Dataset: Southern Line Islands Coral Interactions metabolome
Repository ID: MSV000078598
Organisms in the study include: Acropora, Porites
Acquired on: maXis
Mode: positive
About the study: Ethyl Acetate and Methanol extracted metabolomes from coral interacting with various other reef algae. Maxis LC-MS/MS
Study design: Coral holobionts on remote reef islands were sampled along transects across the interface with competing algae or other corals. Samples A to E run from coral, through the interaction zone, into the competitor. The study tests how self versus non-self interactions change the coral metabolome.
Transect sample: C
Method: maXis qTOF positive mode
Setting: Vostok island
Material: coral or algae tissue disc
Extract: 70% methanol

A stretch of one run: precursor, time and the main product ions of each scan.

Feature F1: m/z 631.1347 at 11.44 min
629.5561:23
629.4787:15
629.4612:17
629.3392:8
628.4429:8
628.3380:7
627.5967:7
627.3929:7
597.7595:7
475.4036:7
454.4165:7
449.2402:7
375.2975:10
347.2255:7
327.1737:7
303.2307:7
285.1937:7
280.1541:8
271.2153:7
258.1698:7
235.1325:8
230.2626:8
226.9511:100
223.0938:8
177.1129:7
165.0536:7
158.9629:17
124.0912:7

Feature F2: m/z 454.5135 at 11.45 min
452.4956:27
452.3289:23
437.4614:22
436.4843:66
393.1066:22
387.1978:37
330.8642:23
305.1686:23
297.2138:25
297.1040:27
292.2354:23
282.3078:31
258.2784:73
255.2834:38
254.2809:72
249.1053:24
242.2887:24
230.2444:38
227.2497:34
226.2515:100
212.2336:23
209.1117:40
206.1263:22
202.2159:27
172.1269:27
153.1316:23
123.0759:22
121.1011:24

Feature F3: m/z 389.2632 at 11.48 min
387.2336:100
365.7356:41
354.7467:45
349.1422:45
345.2778:37
343.1471:38
342.7491:37
341.1885:44
331.1823:42
329.1859:40
305.1646:40
299.1861:37
289.1164:39
287.1601:39
278.1393:48
263.1572:36
263.1217:42
261.1689:45
259.1251:38
231.1335:38
203.1166:38
176.1053:42
167.9920:44
165.0512:44
131.9612:37
123.1199:42
119.0898:39
107.0826:56

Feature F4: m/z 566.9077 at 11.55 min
565.3665:9
565.3036:10
564.6520:13
564.3773:11
563.3857:25
510.5603:10
497.2271:8
457.4981:9
393.1925:8
362.9353:9
319.1498:8
283.3159:14
282.3207:13
276.1769:8
268.2965:11
261.0748:8
259.0239:8
256.2700:9
237.1505:8
227.9515:17
226.9514:100
177.1280:8
163.1075:8
161.1371:8
158.9646:80
125.1278:8
111.0432:10
65.0556:9

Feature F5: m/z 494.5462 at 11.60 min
492.7919:38
492.3987:36
491.2820:41
448.4983:53
435.2692:50
379.1109:36
347.1012:35
343.8015:35
324.3841:43
319.8901:41
319.1821:35
317.0770:35
303.2288:37
286.3054:35
282.3169:64
267.2227:40
261.1603:42
254.9036:35
254.2837:35
243.2506:41
242.2428:35
235.0910:37
226.9520:100
217.9622:39
156.9185:45
156.1443:35
125.1360:37
114.0897:40

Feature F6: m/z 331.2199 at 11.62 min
324.9153:58
284.9200:47
273.1413:92
269.1070:39
261.1350:60
205.0883:50
193.0067:52
192.9071:42
183.8790:21
161.0999:50
128.9566:76
109.0987:68
97.0661:100

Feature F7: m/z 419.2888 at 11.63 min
417.2940:100
417.2498:70
405.2283:36
372.1949:34
361.1956:33
359.2502:37
357.1727:45
351.2039:34
330.2829:49
308.1149:46
293.1355:37
289.1688:35
283.1590:36
277.1790:34
273.1388:41
245.0455:33
226.9629:44
225.1106:40
218.0036:33
203.1036:34
193.0824:43
181.0801:50
181.0293:33
155.0737:49
151.0311:41
150.9700:41
128.0654:32
102.9531:56

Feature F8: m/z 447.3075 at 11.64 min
445.3271:100
445.2891:53
445.2723:55
445.2592:36
431.3502:30
429.3077:27
413.2727:32
399.2305:24
389.2319:31
387.2152:29
387.1364:26
363.2750:24
358.2434:29
347.1794:24
335.1729:31
319.1880:26
315.7178:34
293.1353:26
275.1645:27
231.0983:28
226.9597:27
196.9501:24
195.0970:26
175.0802:32
161.0533:32
157.0233:24
153.0475:30
107.9644:25

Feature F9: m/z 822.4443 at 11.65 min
819.6199:53
818.6596:53
797.8281:28
686.4412:46
685.4353:79
553.4529:28
523.6042:86
522.5908:100
477.3195:43
447.9062:30
420.8777:28
378.9059:33
362.9208:28
325.0887:43
312.1523:28
307.2686:28
295.1492:31
280.1579:37
279.0974:30
226.9491:36
164.1482:51
163.1209:35
161.1038:63
161.0720:29
158.0938:30
151.1460:29
137.1120:29
129.9915:28

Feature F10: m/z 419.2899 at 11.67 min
417.2964:100
417.2416:81
403.2465:46
402.2599:48
401.2545:48
375.2529:59
363.2024:70
359.1852:57
357.2452:47
355.1454:52
349.2041:58
339.1193:51
333.1640:65
321.1442:49
319.2210:54
291.2330:55
291.1999:45
281.1356:69
247.1305:58
215.1061:46
193.0849:49
153.0538:48
122.0933:52
117.0917:63
114.0938:53
111.0467:60
108.0801:54
107.9684:44

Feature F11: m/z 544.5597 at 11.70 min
542.4976:71
541.4866:100
541.4006:81
541.3495:56
510.3339:66
499.3597:65
459.3435:54
441.4098:56
439.2881:70
436.2813:72
412.2275:65
381.1934:60
362.2347:54
345.1337:66
333.0976:61
331.1887:99
315.8967:57
275.1797:65
273.1413:66
271.0616:57
255.2290:62
226.9497:71
216.9224:57
214.7935:66
193.0914:57
165.0743:63
161.0612:68
139.9176:62

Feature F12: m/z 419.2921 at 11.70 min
417.2898:100
417.2517:93
401.2932:67
400.3648:49
386.0819:49
371.1492:57
365.2182:63
363.2582:47
359.2537:51
349.1424:49
333.2866:59
333.0904:69
293.1646:52
289.2282:48
264.1786:49
263.1799:51
251.1289:47
235.0931:50
216.9155:48
209.1114:47
179.1186:48
167.0646:49
164.1091:49
163.1086:51
158.9639:64
145.1019:51
142.0588:49
51.9716:56

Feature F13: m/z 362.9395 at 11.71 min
361.2693:100
361.2312:48
361.1605:16
345.2084:11
345.1640:10
305.2418:9
305.1788:10
303.1584:15
303.1243:10
301.2111:9
301.1324:9
295.1730:9
295.1040:10
273.1831:9
265.1635:9
251.1237:10
249.1933:9
226.9510:29
191.0643:19
176.1058:10
175.1456:10
158.9636:57
142.9619:9
137.0511:11
126.8471:10
123.0407:9
112.8767:10
98.0113:12

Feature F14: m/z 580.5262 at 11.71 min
578.4361:41
577.4137:32
520.5811:41
511.3831:31
510.5535:36
497.2681:31
493.5469:40
437.0017:33
372.2436:34
347.3046:35
335.1502:31
295.1598:33
285.3071:44
283.3176:46
282.3147:100
269.3119:32
256.2625:44
254.2762:42
251.1515:33
243.9492:42
242.9311:56
242.9270:47
233.2266:30
226.9542:50
163.1420:31
158.9636:31
125.1403:34
111.1137:35

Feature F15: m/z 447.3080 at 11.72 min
445.3641:88
445.3258:100
445.2815:71
445.2136:39
411.2308:42
405.2750:38
391.2544:42
389.2944:38
387.2946:38
361.2701:39
359.2627:51
345.1862:38
287.2351:38
263.1597:39
263.0868:42
252.1018:38
235.0997:42
226.9501:50
221.1113:43
193.0869:71
188.9819:38
163.1086:42
158.9626:62
153.0529:40
149.0534:41
137.0581:48
123.1179:38
119.0510:39

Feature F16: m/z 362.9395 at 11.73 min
361.2681:100
361.2213:66
360.3714:17
325.1090:17
317.1660:14
307.2280:16
306.2091:21
305.1803:24
303.1564:26
300.9115:18
295.1049:17
293.1280:17
275.2010:14
275.1664:22
265.1059:14
251.1365:17
249.1942:15
237.1066:18
234.1279:18
226.9554:52
209.0776:18
195.1055:20
193.0896:19
191.0704:17
158.9647:68
140.1233:19
134.9856:16
125.0538:16

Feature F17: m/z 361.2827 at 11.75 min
359.1973:41
347.1684:37
345.2168:50
319.9404:31
315.1983:38
315.1665:54
305.2098:46
303.1716:39
276.1626:25
275.7758:25
271.1547:31
268.3011:35
235.0943:32
233.1118:27
231.0530:28
225.0717:33
223.1053:30
193.0840:24
193.0453:25
191.0594:37
189.0810:31
189.0043:44
179.1515:33
175.0698:36
158.9664:100
131.0079:38
100.9375:27
90.9818:39

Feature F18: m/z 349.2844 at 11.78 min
347.2113:28
330.1824:28
307.1556:32
294.2140:29
293.2101:100
292.1726:27
292.1216:26
291.2208:25
291.1562:26
263.1625:28
257.1466:29
248.1967:22
217.0765:22
213.1619:24
191.1012:32
180.1497:29
179.1413:43
175.1440:27
171.0408:22
159.0806:25
138.1071:24
135.0808:23
123.0801:66
123.0369:23
121.0996:50
109.1031:23
109.0657:25
97.0624:26

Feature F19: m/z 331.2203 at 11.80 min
329.1527:47
317.1706:44
303.1540:78
275.1556:46
271.0901:34
268.2596:54
260.2360:44
231.1658:64
217.1734:10
215.1397:51
204.0726:39
195.1006:51
192.1786:53
189.1199:100
189.0843:75
175.1099:76
148.0719:27
123.0790:69
109.0679:63

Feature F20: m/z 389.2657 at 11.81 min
387.2789:57
387.2380:100
373.1873:42
362.2302:43
332.2981:43
332.2111:43
331.2106:41
329.2086:40
323.1464:40
319.1787:44
317.2186:49
313.6782:44
307.1593:49
287.1459:45
287.0245:38
277.1931:47
274.1694:38
260.1525:43
243.0593:42
231.1658:44
216.1246:40
214.9471:43
201.0699:51
186.0233:41
166.0873:40
139.0350:40
138.0791:49
109.0990:43

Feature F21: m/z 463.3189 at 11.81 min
461.3613:43
461.2946:100
460.3845:36
446.4794:31
415.2917:30
405.3417:30
404.3229:35
393.2672:34
391.7373:41
374.3687:30
373.3415:44
373.3065:34
363.2119:30
363.1740:35
319.2352:33
259.0974:30
247.2101:30
247.1663:39
233.2251:36
197.1129:38
193.0838:45
165.0848:29
161.1055:37
158.9603:51
136.0519:37
123.0790:66
121.0647:29
114.0881:34

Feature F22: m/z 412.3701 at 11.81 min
402.0785:68
381.2005:70
358.2259:67
355.2186:65
344.2313:87
343.2284:70
338.1615:81
331.2323:85
319.1196:91
307.8713:67
293.1841:81
276.1702:65
261.1422:78
251.1594:65
241.1547:67
235.1622:63
229.0975:68
223.1268:81
205.1972:72
199.0710:78
198.0782:83
172.9987:91
166.9914:74
158.1583:100
151.1217:74
123.1165:94
121.0625:81
119.0822:68

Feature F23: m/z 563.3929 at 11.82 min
561.5201:11
561.4628:9
561.3427:18
560.4211:9
547.4080:9
522.5569:13
519.3704:8
503.4106:8
431.3766:9
431.2402:8
415.3566:8
401.3046:7
389.3576:9
349.1812:9
340.8019:11
311.1418:7
289.1393:7
265.1003:8
256.2571:13
254.2835:12
253.1389:10
250.1605:7
242.2594:9
238.1107:9
226.9520:100
209.0786:7
177.1623:7
158.9644:45

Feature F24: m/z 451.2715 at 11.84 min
449.3643:31
449.3032:54
449.2648:48
449.2383:49
436.4933:100
394.4503:24
379.2000:27
352.8052:25
325.1228:24
320.2248:27
277.1322:23
267.1543:24
258.2776:52
254.2821:72
237.0818:35
226.2516:92
205.1649:31
202.2220:24
197.1148:32
197.0477:27
180.1089:26
179.1033:25
178.9894:42
165.0467:24
149.0609:23
123.0398:40
111.0069:26
100.1132:31

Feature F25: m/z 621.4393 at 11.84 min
619.4952:88
619.3992:97
619.2515:28
522.5979:30
520.5671:100
507.3635:30
463.2566:32
452.3040:31
449.2065:29
421.2162:32
393.2890:29
386.2280:30
350.1969:31
349.1994:30
309.1948:28
284.2921:38
270.9741:29
253.1240:28
244.1610:28
243.9389:31
235.1825:30
216.9197:69
158.9637:39
153.0531:33
135.0016:28
133.0867:34
125.1627:29
123.0762:37

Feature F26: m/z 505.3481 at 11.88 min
503.3990:59
503.3558:83
503.3039:100
502.4048:55
502.3553:52
498.4506:49
445.3194:50
441.3407:51
403.2351:47
391.2160:39
371.1700:73
321.2552:47
297.0054:47
277.1093:44
270.9416:42
265.1090:46
251.1370:39
233.1482:45
211.1001:43
195.0998:42
193.0867:53
192.1199:40
179.0688:42
177.0875:49
166.0892:67
153.0483:59
138.0926:40
137.0584:42

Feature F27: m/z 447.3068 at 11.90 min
445.3661:100
445.3192:87
445.2693:98
444.3449:51
400.3548:50
389.2502:40
387.3520:43
387.2045:63
384.4431:39
363.1652:46
341.2160:41
313.1753:50
307.1945:39
306.2833:43
296.1487:39
294.1405:42
262.1877:39
261.1413:42
250.1218:52
246.0278:40
237.1035:41
235.1310:39
194.1503:40
178.9878:49
175.9610:39
136.0886:40
107.0832:41
86.0056:46

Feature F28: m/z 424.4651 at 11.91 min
422.3859:34
421.2740:36
347.1795:40
333.2337:41
305.1523:64
293.1456:41
293.0979:35
282.3221:34
280.2958:41
279.1906:33
271.1252:32
256.2594:32
239.1644:34
231.1407:38
219.1331:42
206.9623:43
200.2008:40
186.1886:45
179.0928:34
172.1677:100
169.0833:48
155.0171:53
154.0349:50
135.1154:37
128.9498:36
123.1161:33
123.0874:37
90.9761:39

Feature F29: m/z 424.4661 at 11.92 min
422.2583:29
421.3293:32
363.2014:30
351.1723:37
335.2007:32
293.2397:36
276.1216:32
252.2784:34
251.1605:33
251.0848:30
239.1203:32
222.9229:31
219.0971:32
215.0738:31
203.1394:28
200.1999:47
186.1838:30
184.0995:28
173.1702:28
172.1691:100
172.1371:31
164.0862:43
150.0658:28
140.0472:28
135.0798:28
135.0035:28
123.0405:66
118.0475:41

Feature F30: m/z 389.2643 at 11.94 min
387.2379:63
387.1966:51
373.2203:62
368.0682:51
331.1939:67
329.1638:53
315.0760:42
305.1745:45
290.1050:46
287.1362:46
277.1340:49
261.1170:43
260.1338:51
255.1437:52
255.1215:43
231.1967:42
223.0919:47
188.9788:52
179.1449:49
166.0856:46
152.0493:47
150.0727:52
141.1727:60
136.0574:43
131.9564:42
121.1007:100
100.0728:42
49.0619:57

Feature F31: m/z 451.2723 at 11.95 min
449.2687:100
449.2112:28
436.4793:70
433.2220:22
426.2081:24
389.2868:23
388.2939:23
354.8062:22
351.2013:24
336.1918:28
319.2301:29
298.3084:26
295.1815:26
286.3071:24
275.1132:23
254.2869:39
245.0677:25
230.2515:34
223.0919:22
215.0470:27
206.0770:22
194.1878:23
191.0691:27
187.1197:30
180.9851:25
178.1208:25
158.9636:32
123.0358:27

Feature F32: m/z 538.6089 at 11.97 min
536.5704:100
536.3423:33
536.2991:32
535.3195:36
469.3243:32
449.2606:28
407.1523:26
374.8323:28
361.2776:26
347.2600:23
331.2192:32
284.2852:50
282.3163:41
277.1449:23
270.3056:25
268.7731:25
268.2962:25
254.2827:75
240.2731:28
228.8731:25
217.1251:25
187.1504:23
180.0712:26
164.1094:25
158.9642:26
137.0581:25
135.0014:27
127.0354:25

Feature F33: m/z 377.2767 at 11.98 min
375.3409:18
375.2415:100
375.2014:23
359.2640:23
345.2822:19
334.1671:18
333.1600:19
331.1613:17
321.2098:16
320.1601:20
300.1997:17
291.1545:17
289.1610:18
283.8416:18
261.1340:19
239.0929:18
235.1241:21
221.1113:21
219.0974:21
207.0933:18
191.1853:17
149.0728:19
126.0905:16
123.0384:16
113.0586:17
107.9688:22
94.0733:20
93.0664:21

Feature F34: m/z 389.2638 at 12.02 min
387.2589:84
387.2224:91
387.1707:66
347.1785:67
343.2401:86
331.1831:59
323.1407:69
301.1834:69
292.1845:81
287.1466:80
285.1106:67
273.1930:89
263.1255:91
251.1164:61
235.0936:78
233.1185:61
231.8426:100
231.1219:67
228.1240:75
225.1248:59
207.0647:64
193.0845:77
149.0267:66
139.1092:70
135.1124:77
134.0826:61
123.0807:66
123.0428:59

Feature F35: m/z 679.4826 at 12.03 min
677.4744:54
677.4241:83
676.7346:76
663.4432:54
618.4682:52
607.3940:100
538.5878:52
506.6008:52
478.2270:53
429.1198:55
418.9434:58
415.2890:54
387.2216:49
359.0267:74
341.0286:89
325.0613:49
307.0945:48
305.2105:51
303.1867:51
243.9367:48
240.1620:48
239.0929:52
235.1210:52
231.0705:48
226.9444:56
158.9628:48
147.0796:49
133.1094:48

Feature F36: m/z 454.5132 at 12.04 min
452.2517:100
451.2662:51
451.2542:46
437.4947:75
436.4828:78
434.2440:47
424.1994:55
416.3043:48
390.2556:48
387.2457:61
354.2160:59
291.1152:55
284.3052:49
258.1263:59
254.2845:82
231.2524:56
230.2497:61
226.2496:77
225.8155:68
210.0226:61
208.0744:46
200.2010:47
183.0672:53
165.1618:55
163.1549:54
142.1328:46
127.1187:52
101.0634:48

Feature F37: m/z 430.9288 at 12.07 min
429.3516:16
429.3011:27
429.2299:23
429.1808:16
373.2431:24
373.2150:16
363.1086:16
361.1572:15
357.2401:14
348.2983:14
343.2022:21
311.3024:14
309.1932:14
292.2378:14
283.2774:15
262.9081:14
247.2042:14
226.9511:43
219.8688:15
200.1089:15
189.0846:17
179.1165:26
164.0801:14
158.9638:100
151.1525:19
124.0792:14
122.0655:13
90.9803:13

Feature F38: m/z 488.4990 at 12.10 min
486.5003:49
486.4445:14
471.4782:16
470.4664:34
431.3459:22
429.3027:15
427.3667:17
346.3497:19
334.3445:19
322.3438:27
297.2992:18
296.2958:100
294.3120:56
291.1909:15
281.3064:22
280.3038:35
279.2919:27
276.9154:15
216.9334:16
193.0798:21
175.1478:19
161.1310:23
135.1205:14
135.0002:17
133.1083:14
123.1166:15
119.0876:17
106.0749:14

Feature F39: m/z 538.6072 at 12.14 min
536.5789:76
535.3589:32
521.5893:43
495.2617:42
492.5523:37
481.1625:29
476.4459:28
437.3695:31
424.4777:58
424.4445:39
399.2924:35
350.2609:28
349.1555:28
336.9867:31
301.1741:37
295.1495:28
284.2953:42
282.3101:100
275.1252:30
268.3034:30
267.0020:31
256.2665:51
254.2562:28
226.9509:46
200.9536:28
172.1720:28
158.9612:51
128.1150:29

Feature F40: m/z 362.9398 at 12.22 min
361.3912:10
361.2699:100
361.2281:27
361.1688:26
321.1439:10
307.2384:9
305.1650:8
303.1891:21
293.1360:12
288.1669:8
275.2101:9
261.1148:9
251.1010:8
249.1041:21
245.1787:9
244.7768:9
231.1310:8
226.9498:23
214.9691:8
212.1072:8
209.0745:8
197.1285:9
193.0943:8
158.9635:53
158.9298:8
155.0712:9
153.0553:10
125.0379:9

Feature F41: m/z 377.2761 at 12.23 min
375.2438:100
374.9712:26
361.2021:37
339.1593:27
331.2701:31
319.1863:54
313.1688:38
307.1086:27
294.1202:26
273.2227:34
261.1599:34
254.2014:28
245.0042:28
237.1458:26
237.1090:31
236.1385:27
235.1302:28
219.1064:28
193.0890:29
179.0684:28
134.0319:32
123.1135:30
123.0804:30
121.1040:30
113.0883:32
107.9683:70
107.0870:27
106.9470:29

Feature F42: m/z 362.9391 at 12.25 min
361.2698:61
361.2294:41
361.1965:41
361.1570:22
360.2558:11
345.2927:15
305.2017:11
305.1327:10
303.1663:12
297.1290:21
293.1748:18
287.1266:10
263.1605:13
251.1212:18
251.1006:11
249.1834:11
249.1467:12
237.0380:12
229.8342:9
228.9570:11
226.9487:23
219.1401:11
193.0775:13
168.0307:11
163.1213:10
158.9619:100
123.0429:12
109.0628:11

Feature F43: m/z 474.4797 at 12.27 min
471.3174:49
457.2610:47
433.3025:48
417.2993:73
416.3444:51
415.2364:48
389.3034:58
388.2838:54
375.2411:55
375.1447:55
369.2927:52
347.2429:49
336.3721:58
320.1531:60
319.2061:51
298.3062:47
270.9868:49
269.7073:52
251.0885:53
232.1489:60
226.9622:56
215.0333:55
202.9782:51
172.1106:100
171.0581:54
159.1149:51
116.0795:53
116.0504:55

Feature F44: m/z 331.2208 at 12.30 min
315.2643:44
301.1556:42
295.8360:7
289.1474:44
279.1465:36
275.1637:46
274.3092:19
274.1082:34
273.1732:42
273.1337:48
268.2578:19
263.1287:100
246.7767:40
240.2607:39
233.0746:41
232.2124:55
221.0964:9
217.1162:42
215.1297:49
201.1447:33
195.0575:38
187.8835:40
158.9567:62
135.0810:39
123.0826:52
105.0699:65
91.0536:54
76.1113:25

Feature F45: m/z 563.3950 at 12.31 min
561.4263:22
561.3677:27
551.9119:13
543.4439:12
520.5711:11
510.5528:16
452.4831:15
451.2412:11
378.2348:11
373.3194:11
360.7405:10
333.1635:11
318.3322:10
309.1596:10
289.0696:12
285.2938:10
284.2927:34
282.3138:39
277.1823:13
268.3010:11
254.2860:18
227.9548:12
226.9501:100
177.0896:18
175.1140:10
158.9632:76
114.0894:10
52.0061:11

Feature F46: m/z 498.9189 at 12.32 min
496.5397:100
496.2653:15
495.5597:35
479.5317:20
478.5303:27
461.4351:14
452.4765:14
443.3342:14
375.3261:14
367.2018:13
366.8908:13
339.1322:13
290.1388:13
287.3091:14
286.3147:13
282.3156:18
259.2805:16
258.2706:32
240.2688:15
227.2521:13
226.9499:66
219.1084:14
194.0851:13
179.1476:13
171.1259:14
159.9639:13
158.9626:99
137.0552:12

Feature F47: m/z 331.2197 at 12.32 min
329.1817:33
296.1911:69
291.1194:50
290.1524:71
276.1507:55
273.1787:74
273.1458:48
273.1031:69
264.2039:31
256.1493:71
247.2451:76
243.0599:55
223.0858:50
179.8595:64
179.1023:47
127.1112:79
125.0552:43
121.0919:100
119.0831:64
110.1064:97

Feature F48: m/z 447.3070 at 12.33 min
445.3605:76
445.3231:100
445.2583:28
389.2361:24
388.1762:22
378.2876:30
376.1808:26
359.2135:23
357.2697:23
331.1849:22
323.1072:22
291.1873:23
291.1540:24
289.1349:26
277.1770:22
262.1278:25
254.2511:26
251.1221:25
247.0917:23
243.2151:24
235.1211:24
223.1661:22
181.0520:33
158.9636:33
142.0608:28
136.1178:25
123.1152:22
109.1062:24

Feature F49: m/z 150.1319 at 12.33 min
136.0969:25
135.1005:100
134.0895:25
133.0762:36
132.0773:25
121.0700:49
120.0996:22
120.0756:23
119.0462:18
118.0580:30
117.0534:23
108.0692:28
106.0623:24
94.0729:25

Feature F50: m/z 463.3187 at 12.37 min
461.3560:100
461.2737:36
415.9915:25
403.2899:48
402.3079:43
401.3029:32
394.2131:30
393.2700:27
378.1851:35
374.3205:31
367.3083:27
365.2232:28
357.1362:30
347.1492:26
305.1796:29
294.1785:29
279.1715:30
277.1685:32
265.1443:31
251.0887:27
195.0551:30
178.0845:27
163.0735:32
158.9695:28
145.0856:30
140.1466:26
134.9992:27
97.0698:25

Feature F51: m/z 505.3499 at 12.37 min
503.3872:74
503.3334:100
503.3003:86
447.2344:39
437.2603:50
437.2207:36
431.2173:32
422.4302:44
417.3526:34
388.2646:34
339.1597:37
329.2377:33
319.2211:38
303.1697:32
290.1065:35
289.2122:52
287.0770:36
262.1421:33
251.1242:36
249.1780:35
238.1187:41
233.1084:58
205.0878:34
181.0939:38
175.0379:44
172.1141:33
170.0263:35
161.0137:32
